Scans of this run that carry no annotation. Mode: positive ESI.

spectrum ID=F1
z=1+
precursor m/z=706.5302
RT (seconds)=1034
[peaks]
184.0177 100%
185.0165 37%
186.0391 15%
$$$$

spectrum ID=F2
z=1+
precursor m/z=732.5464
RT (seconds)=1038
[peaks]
183.9962 100%
185.0173 28%
185.9974 12%
$$$$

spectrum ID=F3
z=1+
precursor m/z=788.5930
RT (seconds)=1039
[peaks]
184.0610 88%
367.2618 10%
503.1242 10%
524.3767 8%
577.5374 27%
601.5660 18%
602.6022 20%
603.5502 100%
608.7659 7%
610.5596 7%
615.5605 7%
646.5389 10%
647.5945 50%
730.6479 47%
745.5715 9%
770.5673 14%
771.6412 13%
780.0333 7%
$$$$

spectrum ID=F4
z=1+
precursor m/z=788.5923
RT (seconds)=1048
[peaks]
183.9516 16%
602.9528 8%
603.6552 100%
647.5165 64%
730.5345 5%
732.5358 6%
$$$$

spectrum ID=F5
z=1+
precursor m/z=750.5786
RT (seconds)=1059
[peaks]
184.0153 49%
359.3522 6%
392.2355 24%
498.3213 9%
524.4122 10%
536.4781 6%
577.5715 46%
609.5129 100%
692.5499 49%
726.8597 8%
732.5744 10%
733.6236 5%
742.3099 9%
$$$$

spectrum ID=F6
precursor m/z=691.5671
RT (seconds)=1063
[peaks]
184.0742 100%
185.0779 28%
186.0786 13%
$$$$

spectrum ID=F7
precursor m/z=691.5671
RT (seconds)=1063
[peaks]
184.0363 100%
185.0491 32%
186.0423 10%
673.5967 13%
$$$$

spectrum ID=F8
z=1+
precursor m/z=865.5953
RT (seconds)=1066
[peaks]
240.0213 5%
257.8984 56%
267.2617 5%
309.2899 12%
352.4053 34%
359.2186 7%
578.6507 6%
581.8293 4%
598.2052 8%
603.5954 5%
609.5544 100%
629.4732 7%
652.5248 6%
681.6607 24%
765.5470 20%
790.4917 8%
808.8518 5%
849.8105 9%
$$$$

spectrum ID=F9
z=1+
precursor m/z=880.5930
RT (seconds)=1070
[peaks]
184.0666 75%
282.9107 30%
309.3834 15%
473.4587 25%
477.4294 19%
478.3522 16%
552.4059 23%
566.3602 17%
568.3596 16%
579.8295 17%
623.2844 22%
697.5018 12%
713.6255 15%
718.6622 18%
774.9808 10%
820.6523 100%
821.6504 68%
862.5099 14%
$$$$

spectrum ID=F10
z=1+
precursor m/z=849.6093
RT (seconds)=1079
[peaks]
222.0666 10%
582.3759 5%
628.6362 4%
650.7039 6%
748.4886 9%
790.4625 18%
791.5875 100%
831.7401 4%
$$$$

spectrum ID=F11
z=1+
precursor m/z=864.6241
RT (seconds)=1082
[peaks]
238.0629 20%
399.4503 8%
459.2786 5%
478.2118 4%
504.3950 11%
517.5274 10%
560.2614 98%
580.3096 60%
630.7817 7%
678.8257 31%
679.6615 100%
763.5233 49%
802.3449 5%
805.7855 6%
806.7216 26%
832.5688 45%
844.8397 4%
847.6559 5%
$$$$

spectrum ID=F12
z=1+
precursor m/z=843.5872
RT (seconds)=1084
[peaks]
183.9037 27%
508.2591 5%
544.4348 20%
546.3757 15%
560.5000 11%
578.1506 12%
588.9747 31%
603.5334 8%
604.2324 14%
627.6482 16%
745.7457 16%
749.5634 6%
784.7238 21%
797.4488 35%
800.4371 100%
810.5340 22%
825.3638 10%
826.6887 22%
$$$$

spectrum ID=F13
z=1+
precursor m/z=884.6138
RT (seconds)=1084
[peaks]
257.9485 41%
280.0958 7%
627.5446 100%
628.5767 20%
783.4908 24%
$$$$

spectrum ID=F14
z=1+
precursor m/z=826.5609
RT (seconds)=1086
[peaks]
269.2417 5%
627.4827 100%
628.1336 5%
641.5266 19%
653.4276 4%
685.2484 7%
739.4373 10%
$$$$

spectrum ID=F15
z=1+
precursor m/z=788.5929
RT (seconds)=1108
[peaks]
95.0854 9%
109.1009 5%
135.1166 5%
164.0090 5%
184.0742 36%
263.2383 5%
267.2673 4%
337.2735 4%
339.2879 4%
603.5369 100%
647.4978 11%
$$$$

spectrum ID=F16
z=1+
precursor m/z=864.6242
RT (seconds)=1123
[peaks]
678.9830 12%
679.6968 100%
728.6435 14%
806.6483 32%
847.6039 5%
$$$$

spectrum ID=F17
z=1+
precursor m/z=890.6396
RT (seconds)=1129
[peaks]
706.2588 15%
707.5579 100%
721.7043 8%
832.8221 16%
$$$$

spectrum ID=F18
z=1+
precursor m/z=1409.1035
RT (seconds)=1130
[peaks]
703.5793 62%
704.7216 12%
705.6917 15%
706.5525 84%
720.6313 8%
886.7439 4%
887.6316 8%
888.7294 25%
889.5887 100%
$$$$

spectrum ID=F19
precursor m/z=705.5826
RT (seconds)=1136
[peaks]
184.0741 100%
185.0777 27%
186.0786 13%
$$$$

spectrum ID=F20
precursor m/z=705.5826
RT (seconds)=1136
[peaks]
184.0510 100%
185.0687 35%
186.0214 12%
687.6075 15%
$$$$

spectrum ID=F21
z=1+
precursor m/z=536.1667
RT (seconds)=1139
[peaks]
149.0455 40%
167.0562 20%
221.0854 9%
223.0646 10%
239.0961 8%
281.0522 44%
299.0630 100%
326.9670 4%
341.0192 6%
344.9779 18%
359.0299 17%
415.0385 47%
$$$$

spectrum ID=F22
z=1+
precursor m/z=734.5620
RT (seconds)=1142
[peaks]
184.0189 100%
185.0081 30%
186.0099 11%
$$$$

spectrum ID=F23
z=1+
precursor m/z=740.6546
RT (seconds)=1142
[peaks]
184.0743 100%
185.0779 25%
186.0787 10%
$$$$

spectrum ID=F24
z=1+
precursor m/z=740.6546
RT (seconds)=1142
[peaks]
183.9939 100%
185.0016 23%
185.9746 11%
599.5234 4%
722.5517 17%
$$$$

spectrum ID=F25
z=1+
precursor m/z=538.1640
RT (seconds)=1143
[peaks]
149.0455 59%
150.0448 9%
151.0419 17%
167.0562 26%
221.0849 11%
223.0644 10%
281.0522 32%
282.0527 16%
283.0499 40%
299.0628 81%
300.0634 40%
301.0605 100%
343.0168 9%
344.9774 10%
346.9754 24%
361.0276 24%
416.0396 12%
417.0363 85%
$$$$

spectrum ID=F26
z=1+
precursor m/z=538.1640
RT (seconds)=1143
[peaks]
281.0169 12%
281.9852 6%
283.0097 13%
505.0199 46%
521.0119 100%
$$$$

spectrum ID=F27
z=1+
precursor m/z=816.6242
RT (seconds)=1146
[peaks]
184.0259 12%
629.4389 8%
630.8883 19%
631.6317 66%
675.5872 36%
756.2256 4%
757.5182 6%
758.5939 100%
$$$$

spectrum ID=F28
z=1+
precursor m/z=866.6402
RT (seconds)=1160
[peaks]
255.0952 6%
352.2748 5%
560.2941 8%
681.9110 34%
682.7439 100%
741.5801 12%
796.5806 4%
805.6492 6%
807.6495 10%
809.6259 45%
834.4927 7%
837.5852 6%
849.2249 8%
850.6504 7%
$$$$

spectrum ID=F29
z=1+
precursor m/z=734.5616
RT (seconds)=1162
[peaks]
184.0334 100%
185.0218 25%
186.0328 11%
$$$$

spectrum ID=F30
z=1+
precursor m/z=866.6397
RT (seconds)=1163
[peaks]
184.0200 8%
239.2912 5%
333.4098 7%
606.7547 12%
681.6642 100%
725.7634 11%
727.4186 5%
808.7423 57%
832.7806 22%
846.6079 8%
848.7276 4%
849.5965 6%
$$$$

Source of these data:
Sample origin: Homo sapiens
Mass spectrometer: LTQ Orbitrap Velos
Treatment: mock infection
Material: cells
Strain: HEK293T-ACE2
Project: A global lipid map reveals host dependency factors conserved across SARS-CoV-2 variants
